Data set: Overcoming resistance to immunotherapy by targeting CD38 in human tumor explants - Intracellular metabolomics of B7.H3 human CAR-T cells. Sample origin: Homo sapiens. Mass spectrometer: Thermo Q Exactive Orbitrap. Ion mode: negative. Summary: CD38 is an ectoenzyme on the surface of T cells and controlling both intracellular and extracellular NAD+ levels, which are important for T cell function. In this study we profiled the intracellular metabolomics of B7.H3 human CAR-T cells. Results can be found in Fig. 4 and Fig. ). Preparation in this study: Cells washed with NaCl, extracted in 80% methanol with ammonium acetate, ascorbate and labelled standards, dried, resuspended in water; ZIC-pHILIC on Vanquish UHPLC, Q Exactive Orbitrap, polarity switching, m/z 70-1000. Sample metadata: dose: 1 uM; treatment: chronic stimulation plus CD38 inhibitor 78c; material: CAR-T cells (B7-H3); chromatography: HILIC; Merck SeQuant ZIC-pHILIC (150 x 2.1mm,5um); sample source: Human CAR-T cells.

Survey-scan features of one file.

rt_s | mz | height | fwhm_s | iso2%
432 | 202.072 | 3.0e5 | 16 | -
432 | 207.050 | 2.9e5 | 20 | -
432 | 128.983 | 2.8e5 | 8 | -
432 | 137.024 | 2.8e5 | 14 | -
432 | 385.088 | 2.7e5 | 10 | -
432 | 118.051 | 2.6e5 | 15 | -
432 | 225.051 | 2.3e5 | 13 | -
432 | 170.993 | 2.3e5 | 17 | -
432 | 193.035 | 2.2e5 | 8 | -
432 | 163.051 | 2.2e5 | 12 | -
432 | 257.010 | 2.2e5 | 5 | -
432 | 167.046 | 2.2e5 | 13 | -
432 | 271.045 | 2.1e5 | 12 | -
432 | 184.025 | 2.1e5 | 12 | -
432 | 451.072 | 2.0e5 | 28 | -
432 | 375.056 | 1.8e5 | 12 | -
432 | 242.066 | 1.8e5 | 10 | -
432 | 125.900 | 1.7e5 | 16 | -
432 | 342.094 | 1.7e5 | 8 | -
432 | 257.077 | 1.6e5 | 12 | -
433 | 383.046 | 1.5e6 | 10 | -
433 | 199.024 | 1.0e6 | 10 | -
433 | 339.056 | 7.9e5 | 12 | -
433 | 349.040 | 6.2e5 | 8 | -
433 | 247.045 | 5.7e5 | 14 | -
433 | 197.056 | 4.2e5 | 14 | -
433 | 227.019 | 3.1e5 | 12 | -
433 | 181.061 | 2.9e5 | 12 | -
433 | 121.040 | 2.8e5 | 12 | -
433 | 161.045 | 2.5e5 | 12 | -
433 | 395.072 | 2.4e5 | 10 | -
433 | 124.004 | 2.1e5 | 8 | -
433 | 357.046 | 1.7e5 | 13 | -
433 | 313.056 | 1.7e5 | 10 | -
433 | 467.067 | 1.7e5 | 16 | -
433 | 168.030 | 1.6e5 | 70 | -
434 | 139.999 | 1.4e6 | 9 | -
434 | 142.014 | 1.1e6 | 9 | -
434 | 301.067 | 9.3e5 | 10 | -
434 | 158.014 | 7.6e5 | 7 | -
434 | 215.067 | 6.0e5 | 10 | -
434 | 239.019 | 5.4e5 | 31 | -
434 | 169.061 | 5.1e5 | 13 | -
434 | 110.024 | 4.6e5 | 12 | -
434 | 178.072 | 3.1e5 | 12 | -
434 | 121.082 | 2.9e5 | 10 | -
434 | 347.061 | 2.5e5 | 14 | -
434 | 292.038 | 2.4e5 | 13 | -
434 | 226.035 | 2.1e5 | 23 | -
434 | 178.982 | 2.1e5 | 6 | -
434 | 124.991 | 1.9e5 | 7 | -
434 | 405.066 | 1.8e5 | 13 | -
434 | 265.045 | 1.7e5 | 10 | -
435 | 359.061 | 9.1e5 | 12 | -
435 | 289.056 | 8.8e5 | 12 | -
435 | 205.035 | 7.3e5 | 9 | -
435 | 229.035 | 5.9e5 | 17 | -
435 | 330.063 | 5.5e5 | 14 | -
435 | 223.045 | 5.3e5 | 9 | -
435 | 425.083 | 5.3e5 | 9 | -
435 | 273.024 | 4.7e5 | 9 | -
435 | 182.009 | 4.5e5 | 10 | -
435 | 292.067 | 3.6e5 | 10 | -
435 | 202.052 | 3.5e5 | 7 | -
435 | 177.040 | 3.4e5 | 19 | -
435 | 144.030 | 3.0e5 | 18 | -
435 | 236.004 | 2.9e5 | 8 | -
435 | 216.090 | 2.2e5 | 12 | -
435 | 353.036 | 1.9e5 | 13 | -
435 | 323.050 | 1.8e5 | 8 | -
435 | 367.051 | 1.8e5 | 8 | -
435 | 194.045 | 1.6e5 | 15 | -
436 | 304.067 | 1.6e6 | 9 | -
436 | 245.030 | 1.0e6 | 15 | -
436 | 217.035 | 1.0e6 | 14 | -
436 | 72.993 | 3.1e5 | 87 | -
436 | 197.045 | 3.0e5 | 10 | -
436 | 100.004 | 2.8e5 | 113 | -
436 | 364.051 | 2.7e5 | 10 | -
436 | 107.036 | 2.5e5 | 10 | -
436 | 241.046 | 1.9e5 | 15 | -
436 | 236.105 | 1.8e5 | 64 | -
438 | 221.066 | 3.3e5 | 16 | -
438 | 176.020 | 2.3e5 | 50 | -
438 | 245.094 | 2.0e5 | 9 | -
439 | 99.008 | 1.1e6 | 23 | -
439 | 151.026 | 8.0e5 | 9 | -
439 | 187.097 | 4.7e5 | 15 | -
439 | 241.035 | 3.7e5 | 30 | -
439 | 98.024 | 3.4e5 | 53 | -
439 | 439.089 | 3.3e5 | 16 | -
439 | 222.024 | 2.7e5 | 12 | -
439 | 250.064 | 2.0e5 | 32 | -
439 | 223.024 | 1.8e5 | 19 | -
439 | 369.046 | 1.7e5 | 9 | -
440 | 319.066 | 1.2e6 | 14 | -
440 | 263.040 | 1.1e6 | 20 | -
440 | 103.003 | 9.8e5 | 29 | -
440 | 284.041 | 7.1e5 | 12 | -
440 | 203.056 | 6.0e5 | 16 | -
